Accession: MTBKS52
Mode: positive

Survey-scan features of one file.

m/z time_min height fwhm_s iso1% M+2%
638.220 16.67 2.5e1 3 - -
611.641 16.67 2.3e1 4 - -
401.929 16.67 1.8e1 3 - -
498.909 16.67 1.2e1 6 - -
615.143 16.68 4.2e1 8 - -
554.558 16.68 4.0e1 10 58 -
512.508 16.68 3.0e1 13 - -
399.315 16.68 3.0e1 4 - -
678.685 16.68 3.0e1 4 65 -
625.193 16.68 2.7e1 8 - -
597.611 16.68 2.3e1 7 - -
103.958 16.68 1.8e1 5 - -
561.516 16.68 1.8e1 7 - -
545.489 16.68 1.6e1 4 - -
696.646 16.68 1.4e1 6 - -
136.022 16.68 1.3e1 3 - -
124.089 16.68 1.1e1 10 - -
672.651 16.68 2.6e1 4 - -
645.616 16.68 2.2e1 4 - -
182.191 16.68 2.2e1 10 - -
531.382 16.68 2.0e1 5 - -
509.480 16.68 1.9e1 5 - -
167.037 16.69 4.6e1 3 - -
688.678 16.69 2.8e1 4 - -
572.516 16.69 2.6e1 7 - -
700.662 16.69 2.3e1 5 - -
484.482 16.69 1.2e1 5 - -
301.149 16.69 1.2e1 4 - -
158.966 16.70 4.8e1 13 - -
279.162 16.70 4.8e1 4 - -
526.541 16.70 2.5e1 3 - -
663.675 16.70 2.0e1 3 - -
510.499 16.70 1.9e1 4 - -
569.584 16.70 1.8e1 5 - -
542.563 16.70 1.6e1 5 - -
760.738 16.70 9.1e0 4 - -
618.596 16.71 4.7e1 8 57 -
624.643 16.71 4.0e1 3 - -
704.706 16.71 2.2e1 4 - -
556.575 16.71 2.1e1 3 - -
112.088 16.71 1.8e1 19 - -
587.522 16.71 1.7e1 4 - -
359.233 16.71 1.5e1 3 - -
682.621 16.71 1.4e1 3 - -
716.701 16.71 1.2e1 5 - -
690.692 16.72 3.2e1 2 - -
579.563 16.72 3.1e1 11 - -
633.608 16.72 2.8e1 6 - -
670.620 16.72 1.9e1 5 - -
629.583 16.72 1.9e1 3 - -
576.546 16.73 4.7e1 12 - -
582.590 16.73 4.6e1 6 - -
371.313 16.73 3.8e1 4 - -
536.522 16.73 3.8e1 3 - -
443.335 16.73 2.4e1 4 - -
661.634 16.73 2.2e1 5 - -
589.549 16.73 2.2e1 5 - -
521.485 16.73 1.5e1 4 - -
480.453 16.73 1.1e1 5 - -
647.431 16.73 1.1e1 3 - -
273.168 16.73 4.6e1 38 - -
662.652 16.73 4.4e1 4 - -
146.982 16.73 2.8e1 5 - -
539.537 16.73 2.3e1 5 - -
549.522 16.73 2.3e1 6 - -
551.538 16.73 2.2e1 5 - -
326.880 16.73 1.6e1 3 - -
738.699 16.73 1.5e1 5 - -
523.481 16.73 1.1e1 3 - -
676.671 16.74 4.2e1 5 - -
621.610 16.74 3.6e1 13 - -
427.304 16.74 3.3e1 7 - -
399.302 16.74 2.9e1 3 - -
522.507 16.74 2.6e1 5 - -
665.669 16.74 2.3e1 4 - -
617.142 16.74 1.5e1 4 - -
147.934 16.74 1.3e1 7 - -
182.195 16.75 3.3e1 8 - -
609.616 16.75 3.2e1 9 - -
577.548 16.75 2.6e1 8 - -
510.509 16.75 2.4e1 4 - -
557.490 16.75 1.7e1 6 - -
722.594 16.75 1.3e1 4 - -
518.458 16.75 1.3e1 4 - -
452.408 16.75 1.0e1 4 - -
616.575 16.76 4.7e1 10 - -
678.683 16.76 3.7e1 9 - -
362.930 16.76 2.9e1 8 - -
597.620 16.76 2.7e1 8 - -
537.509 16.76 2.2e1 5 - -
625.651 16.76 2.2e1 5 - -
170.095 16.76 1.3e1 4 - -
568.581 16.77 4.6e1 6 - -
614.565 16.77 3.3e1 14 - -
674.651 16.77 2.5e1 3 - -
657.624 16.77 1.7e1 4 - -
124.086 16.77 1.4e1 5 - -
443.325 16.78 3.2e1 4 - -
570.594 16.78 3.0e1 8 - -
102.128 16.78 2.8e1 29 - -
563.541 16.78 2.5e1 3 - -
585.499 16.78 1.9e1 7 - -
611.187 16.79 4.0e1 3 - -
624.638 16.79 3.6e1 4 - -
593.583 16.79 3.4e1 9 - -
182.189 16.79 3.3e1 6 - -
621.445 16.79 3.3e1 6 - -
607.596 16.79 3.2e1 3 - -
565.550 16.79 2.8e1 20 - -
399.312 16.79 2.6e1 5 - -
512.519 16.79 2.2e1 9 - -
532.484 16.79 2.1e1 10 - -
103.959 16.79 1.9e1 5 - -
670.638 16.79 1.9e1 8 - -
558.490 16.79 1.8e1 5 - -
559.389 16.79 1.4e1 4 - -
472.335 16.79 1.0e1 5 - -
534.494 16.79 2.9e1 8 - -
574.536 16.79 2.8e1 4 - -
498.508 16.79 1.9e1 9 - -
690.690 16.80 3.4e1 3 - -
215.129 16.80 3.3e1 8 - -
553.546 16.80 2.8e1 14 - -
469.930 16.80 2.7e1 9 - -
714.683 16.80 1.7e1 4 - -
507.451 16.80 1.1e1 4 - -
686.667 16.81 2.7e1 7 - -
304.977 16.81 2.3e1 7 - -
583.581 16.81 2.2e1 5 - -
217.109 16.81 2.2e1 5 - -
559.494 16.81 1.8e1 8 - -
712.686 16.81 1.7e1 6 - -
721.587 16.81 1.6e1 8 - -
508.925 16.81 1.4e1 6 - -
544.498 16.81 1.3e1 4 - -
479.325 16.81 1.1e1 7 - -
638.658 16.82 3.8e1 4 - -
676.664 16.82 3.6e1 7 - -
471.328 16.82 2.9e1 5 - -
443.338 16.82 2.7e1 4 - -
589.540 16.82 2.6e1 6 - -
586.538 16.82 2.1e1 3 - -
112.087 16.82 1.9e1 4 - -
629.588 16.82 1.7e1 5 - -
605.904 16.82 1.0e1 5 - -
524.520 16.83 3.8e1 19 53 -
570.586 16.83 3.0e1 3 - -
694.713 16.83 2.7e1 4 - -
157.082 16.83 1.3e1 5 - -
658.619 16.84 3.3e1 8 64 -
556.579 16.84 2.8e1 15 - -
721.724 16.84 1.4e1 4 - -
397.288 16.84 1.4e1 6 - -
492.459 16.84 1.2e1 5 - -
441.305 16.84 4.6e1 7 - -
660.634 16.84 4.4e1 9 - -
593.587 16.84 3.1e1 5 - -
186.149 16.84 2.2e1 2 - -
561.512 16.84 2.1e1 4 - -
712.669 16.84 1.8e1 10 - -
537.921 16.84 1.3e1 3 - -
399.306 16.85 3.2e1 4 - -
623.625 16.85 3.0e1 9 - -
508.480 16.85 2.0e1 6 - -
645.607 16.85 2.0e1 8 - -
515.360 16.85 1.6e1 6 - -
701.678 16.85 1.2e1 5 - -
560.514 16.86 3.4e1 10 - -
584.605 16.86 3.2e1 16 - -
591.572 16.86 2.4e1 4 - -
821.530 16.86 1.7e1 6 - -
149.028 16.86 1.6e1 3 - -
315.176 16.86 1.2e1 4 - -
393.300 16.87 4.9e1 10 - -
690.692 16.87 3.6e1 4 - -
688.659 16.87 3.1e1 10 - -
595.603 16.87 3.0e1 7 - -
597.612 16.87 2.8e1 4 - -
640.568 16.87 2.1e1 5 - -
173.079 16.87 1.4e1 6 - -
487.360 16.88 2.4e1 6 - -
146.978 16.88 2.2e1 3 - -
111.019 16.88 1.7e1 12 - -
682.631 16.88 1.6e1 4 - -
519.469 16.88 1.2e1 5 - -
473.361 16.88 1.0e1 7 - -
629.570 16.89 2.6e1 7 - -
506.466 16.89 2.2e1 9 - -
716.691 16.89 2.0e1 8 - -
136.023 16.89 1.6e1 5 - -
422.329 16.89 1.3e1 4 - -
641.580 16.89 1.0e1 3 - -
593.578 16.90 4.5e1 12 - -
607.593 16.90 3.7e1 12 - -
617.578 16.90 2.1e1 7 - -
217.101 16.90 2.0e1 6 - -
730.708 16.90 1.8e1 7 - -
586.550 16.90 1.8e1 3 - -
559.100 16.90 1.1e1 5 - -
632.604 16.90 4.8e1 4 - -
